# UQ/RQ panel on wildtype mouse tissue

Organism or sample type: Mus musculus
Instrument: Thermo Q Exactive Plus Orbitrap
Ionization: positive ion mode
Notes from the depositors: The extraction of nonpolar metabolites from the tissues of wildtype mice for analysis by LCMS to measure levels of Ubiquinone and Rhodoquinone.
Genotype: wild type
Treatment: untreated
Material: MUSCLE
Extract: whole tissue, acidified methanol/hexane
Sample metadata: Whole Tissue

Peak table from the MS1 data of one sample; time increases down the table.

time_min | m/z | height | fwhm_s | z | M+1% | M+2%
1.35 | 759.578 | 2.0e4 | 32 | - | - | -
1.50 | 625.393 | 4.8e4 | 2 | 1 | 35 | -
1.50 | 817.464 | 4.4e4 | 0 | - | - | -
1.50 | 669.419 | 3.8e4 | 2 | 1 | 32 | -
1.50 | 713.445 | 3.2e4 | 2 | - | - | -
1.50 | 701.410 | 2.1e4 | 2 | 1 | 35 | -
1.50 | 708.501 | 3.1e4 | 2 | - | - | -
1.50 | 680.483 | 2.6e4 | 2 | 1 | 42 | -
1.51 | 817.452 | 2.0e4 | 2 | - | - | -
1.52 | 625.403 | 2.2e4 | 4 | - | - | -
1.52 | 787.616 | 5.3e4 | 7 | - | - | -
1.59 | 620.438 | 5.6e4 | 1 | 1 | 36 | -
1.59 | 713.444 | 5.5e4 | 1 | - | - | -
1.59 | 701.407 | 2.8e4 | 1 | - | - | -
1.62 | 773.438 | 3.5e4 | 3 | - | - | -
1.62 | 642.370 | 2.4e4 | 3 | - | - | -
1.65 | 817.455 | 2.2e4 | 7 | - | - | -
1.70 | 708.500 | 4.0e4 | 5 | - | - | -
1.70 | 680.483 | 4.0e4 | 2 | 1 | 51 | -
1.79 | 669.419 | 4.5e4 | 1 | - | - | -
1.79 | 713.445 | 3.8e4 | 1 | 1 | 39 | -
1.79 | 774.452 | 3.0e4 | 1 | - | - | -
1.79 | 861.503 | 2.9e4 | 1 | - | - | -
1.79 | 601.519 | 2.1e4 | 8 | - | - | -
1.79 | 626.399 | 2.1e4 | 1 | - | - | -
1.82 | 625.395 | 4.4e4 | 6 | 1 | 38 | -
1.82 | 713.446 | 3.7e4 | 1 | 1 | 35 | -
1.82 | 701.409 | 2.5e4 | 1 | 1 | 47 | -
1.83 | 811.604 | 2.5e4 | 30 | - | - | -
1.83 | 787.616 | 5.5e4 | 21 | - | - | -
1.84 | 817.455 | 2.4e4 | 7 | - | - | -
1.86 | 801.688 | 2.4e4 | 24 | - | - | -
1.94 | 680.483 | 3.2e4 | 4 | 1 | 40 | -
1.96 | 601.524 | 2.0e4 | 6 | - | - | -
1.96 | 665.462 | 3.0e4 | 4 | - | - | -
1.96 | 787.616 | 5.2e4 | 4 | - | - | -
2.10 | 625.395 | 4.8e4 | 1 | 1 | 31 | -
2.10 | 817.465 | 4.5e4 | 1 | - | - | -
2.10 | 669.420 | 4.1e4 | 1 | - | - | -
2.10 | 713.445 | 3.3e4 | 1 | - | - | -
2.10 | 752.523 | 2.2e4 | 1 | - | - | -
2.10 | 787.616 | 5.1e4 | 4 | - | - | -
2.14 | 787.615 | 4.5e4 | 3 | - | - | -
2.17 | 787.593 | 4.7e4 | 1 | - | - | -
2.18 | 773.441 | 5.3e4 | 1 | 1 | 45 | -
2.18 | 625.394 | 3.3e4 | 1 | 1 | 38 | -
2.18 | 669.418 | 3.2e4 | 1 | 1 | 39 | -
2.18 | 713.444 | 2.7e4 | 1 | - | - | -
2.18 | 701.408 | 2.0e4 | 1 | - | - | -
2.18 | 665.462 | 3.4e4 | 9 | - | - | -
2.21 | 811.603 | 2.4e4 | 6 | - | - | -
2.22 | 680.482 | 3.5e4 | 7 | 1 | 55 | -
2.23 | 811.604 | 2.0e4 | 7 | - | - | -
2.23 | 787.592 | 5.1e4 | 2 | - | - | -
2.24 | 601.523 | 2.3e4 | 11 | 1 | 50 | -
2.27 | 625.395 | 2.0e4 | 5 | - | - | -
2.28 | 773.445 | 2.3e4 | 1 | - | - | -
2.29 | 787.616 | 5.0e4 | 21 | - | - | -
2.36 | 787.592 | 4.2e4 | 1 | - | - | -
2.41 | 773.437 | 2.6e4 | 1 | - | - | -
2.41 | 625.396 | 2.2e4 | 2 | - | - | -
2.41 | 730.425 | 2.1e4 | 1 | 1 | 36 | -
2.41 | 686.397 | 2.1e4 | 2 | - | - | -
2.41 | 817.455 | 2.0e4 | 2 | - | - | -
2.43 | 811.604 | 2.3e4 | 48 | - | - | -
2.50 | 669.421 | 4.7e4 | 1 | 1 | 36 | -
2.50 | 713.447 | 4.4e4 | 1 | - | - | -
2.50 | 701.409 | 4.4e4 | 1 | - | - | -
2.50 | 601.519 | 2.4e4 | 1 | - | - | -
2.52 | 773.438 | 3.5e4 | 2 | - | - | -
2.52 | 817.455 | 2.4e4 | 4 | - | - | -
2.54 | 680.484 | 2.0e4 | 4 | 1 | 44 | -
2.58 | 787.617 | 5.1e4 | 10 | - | - | -
2.71 | 708.506 | 3.7e4 | 4 | 1 | 41 | -
2.71 | 680.483 | 3.2e4 | 3 | - | - | -
2.71 | 787.593 | 5.3e4 | 1 | - | - | -
2.72 | 685.391 | 3.3e4 | 9 | - | - | -
2.72 | 729.419 | 2.4e4 | 7 | - | - | -
2.73 | 601.524 | 2.4e4 | 3 | 1 | 41 | -
2.75 | 787.617 | 5.1e4 | 43 | - | - | -
2.89 | 817.469 | 5.1e4 | 1 | - | - | -
2.89 | 669.421 | 4.5e4 | 1 | 1 | 38 | -
2.89 | 713.444 | 3.4e4 | 3 | 1 | 43 | -
2.89 | 861.501 | 2.9e4 | 1 | - | - | -
2.89 | 701.408 | 2.4e4 | 1 | 1 | 44 | -
2.89 | 601.521 | 2.3e4 | 4 | 1 | 36 | -
2.89 | 680.483 | 2.0e4 | 2 | 1 | 43 | -
2.91 | 817.455 | 2.1e4 | 3 | - | - | -
3.04 | 625.395 | 5.4e4 | 4 | 1 | 35 | -
3.04 | 669.420 | 4.7e4 | 2 | 1 | 37 | -
3.04 | 817.461 | 4.6e4 | 4 | 1 | 46 | -
3.04 | 713.446 | 3.9e4 | 2 | - | - | -
3.04 | 774.449 | 3.6e4 | 2 | - | - | -
3.04 | 701.410 | 2.2e4 | 3 | 1 | 40 | -
3.07 | 680.482 | 2.3e4 | 5 | 1 | 37 | -
3.24 | 817.467 | 5.5e4 | 4 | - | - | -
3.24 | 708.505 | 5.1e4 | 2 | - | - | -
3.24 | 669.420 | 4.6e4 | 2 | - | - | -
3.24 | 701.410 | 3.7e4 | 2 | - | - | -
3.24 | 713.445 | 3.6e4 | 2 | - | - | -
3.24 | 601.524 | 2.4e4 | 5 | 1 | 46 | -
3.26 | 811.609 | 2.1e4 | 34 | - | - | -
3.41 | 680.482 | 2.8e4 | 5 | 1 | 41 | -
3.44 | 787.593 | 5.1e4 | 6 | - | - | -
3.54 | 787.617 | 4.1e4 | 6 | - | - | -
3.58 | 625.396 | 3.8e4 | 5 | - | - | -
3.58 | 669.421 | 3.7e4 | 2 | 1 | 42 | -
3.58 | 713.445 | 2.9e4 | 4 | - | - | -
3.58 | 774.449 | 2.5e4 | 3 | - | - | -
3.58 | 818.461 | 2.0e4 | 3 | - | - | -
3.62 | 665.463 | 2.3e4 | 8 | - | - | -
3.63 | 773.439 | 3.4e4 | 4 | - | - | -
3.63 | 817.457 | 2.8e4 | 3 | - | - | -
3.63 | 680.482 | 2.1e4 | 5 | 1 | 42 | -
3.73 | 774.452 | 2.2e4 | 2 | - | - | -
3.80 | 601.523 | 2.0e4 | 6 | 1 | 32 | -
3.81 | 680.482 | 4.1e4 | 4 | - | - | -
3.81 | 708.503 | 3.8e4 | 7 | - | - | -
3.90 | 816.571 | 3.2e4 | 73 | - | - | -
3.93 | 842.579 | 2.9e4 | 22 | - | - | -
3.93 | 818.599 | 2.8e4 | 26 | 1 | 38 | -
3.93 | 625.510 | 2.6e4 | 14 | - | - | -
3.93 | 623.506 | 2.6e4 | 22 | - | - | -
3.94 | 792.567 | 4.6e4 | 34 | - | - | -
3.94 | 749.524 | 3.2e4 | 25 | - | - | -
3.94 | 651.536 | 2.3e4 | 26 | - | - | -
3.97 | 747.501 | 3.4e4 | 23 | - | - | -
3.98 | 605.548 | 5.4e4 | 36 | 1 | 44 | -
3.98 | 746.607 | 5.2e4 | 19 | - | - | -
3.98 | 801.690 | 3.4e4 | 23 | - | - | -
3.98 | 625.516 | 2.8e4 | 10 | - | - | -
3.98 | 740.544 | 2.6e4 | 18 | - | - | -
3.98 | 748.525 | 2.2e4 | 10 | - | - | -
3.99 | 752.524 | 3.0e4 | 9 | - | - | -
4.00 | 776.563 | 2.1e4 | 10 | - | - | -
4.02 | 872.720 | 5.0e4 | 12 | - | - | -
4.02 | 703.532 | 2.1e4 | 6 | 1 | 71 | -
4.04 | 750.532 | 2.7e4 | 19 | - | - | -
4.06 | 768.565 | 2.4e4 | 11 | - | - | -
4.07 | 723.512 | 2.9e4 | 14 | - | - | -
4.07 | 852.658 | 2.5e4 | 12 | - | - | -
4.07 | 768.577 | 2.2e4 | 7 | - | - | -
4.08 | 808.594 | 3.1e4 | 14 | - | - | -
4.08 | 834.618 | 2.7e4 | 13 | - | - | -
4.08 | 604.405 | 2.0e4 | 4 | - | - | -
4.09 | 835.595 | 2.8e4 | 4 | - | - | -
4.09 | 796.515 | 2.4e4 | 7 | - | - | -
4.10 | 774.590 | 4.3e4 | 4 | - | - | -
4.10 | 604.524 | 4.2e4 | 6 | - | - | -
4.10 | 898.772 | 3.3e4 | 4 | - | - | -
4.10 | 855.762 | 3.1e4 | 2 | - | - | -
4.10 | 834.599 | 2.7e4 | 16 | - | - | -
4.10 | 878.494 | 2.4e4 | 7 | - | - | -
4.10 | 833.442 | 2.3e4 | 17 | - | - | -
4.10 | 881.752 | 2.2e4 | 6 | - | - | -
4.10 | 874.761 | 2.0e4 | 4 | - | - | -
4.10 | 856.733 | 2.0e4 | 6 | - | - | -
4.11 | 635.466 | 3.1e4 | 10 | - | - | -
4.11 | 645.478 | 2.7e4 | 2 | - | - | -
4.11 | 745.600 | 2.3e4 | 8 | - | - | -
4.11 | 714.559 | 2.2e4 | 3 | - | - | -
4.12 | 871.749 | 4.8e4 | 9 | - | - | -
4.12 | 782.571 | 4.2e4 | 23 | 1 | 71 | -
4.12 | 662.437 | 2.1e4 | 7 | - | - | -
4.13 | 614.483 | 5.4e4 | 17 | 1 | 61 | -
4.13 | 784.596 | 4.1e4 | 33 | - | - | -
4.13 | 617.511 | 3.6e4 | 4 | - | - | -
4.13 | 602.523 | 3.5e4 | 6 | - | - | -
4.13 | 819.454 | 3.2e4 | 5 | - | - | -
4.13 | 691.456 | 3.0e4 | 6 | - | - | -
4.13 | 740.557 | 2.3e4 | 7 | - | - | -
4.14 | 716.554 | 5.6e4 | 30 | - | - | -
4.14 | 606.462 | 2.7e4 | 8 | 2 | 52 | -
4.14 | 633.500 | 2.4e4 | 4 | - | - | -
4.14 | 806.575 | 2.3e4 | 18 | - | - | -
4.14 | 798.522 | 2.3e4 | 5 | - | - | -
4.14 | 698.543 | 2.3e4 | 4 | - | - | -
4.15 | 756.554 | 3.6e4 | 23 | - | - | -
4.15 | 606.470 | 3.0e4 | 8 | - | - | -
4.15 | 781.602 | 2.7e4 | 7 | - | - | -
4.15 | 755.579 | 2.2e4 | 5 | - | - | -
4.16 | 693.447 | 5.2e4 | 6 | - | - | -
4.16 | 635.416 | 3.9e4 | 5 | 1 | 56 | -
4.16 | 611.610 | 3.6e4 | 7 | - | - | -
4.16 | 687.529 | 3.0e4 | 4 | - | - | -
4.16 | 666.456 | 2.9e4 | 6 | - | - | -
4.16 | 635.485 | 2.7e4 | 4 | 2 | 95 | -
4.16 | 723.045 | 2.7e4 | 14 | - | - | -
4.16 | 703.532 | 2.5e4 | 4 | - | - | -
4.16 | 744.438 | 2.0e4 | 23 | - | - | -
4.17 | 730.554 | 5.4e4 | 28 | - | - | -
4.17 | 744.576 | 5.3e4 | 10 | - | - | -
4.17 | 906.518 | 5.0e4 | 10 | - | - | -
4.17 | 776.571 | 4.7e4 | 32 | - | - | -
4.17 | 637.393 | 4.4e4 | 49 | - | - | -
4.17 | 747.514 | 4.2e4 | 4 | - | - | -
4.17 | 819.476 | 3.8e4 | 4 | - | - | -
4.17 | 665.009 | 3.2e4 | 6 | - | - | -
4.17 | 704.520 | 2.8e4 | 7 | - | - | -
4.17 | 616.624 | 2.8e4 | 4 | - | - | -
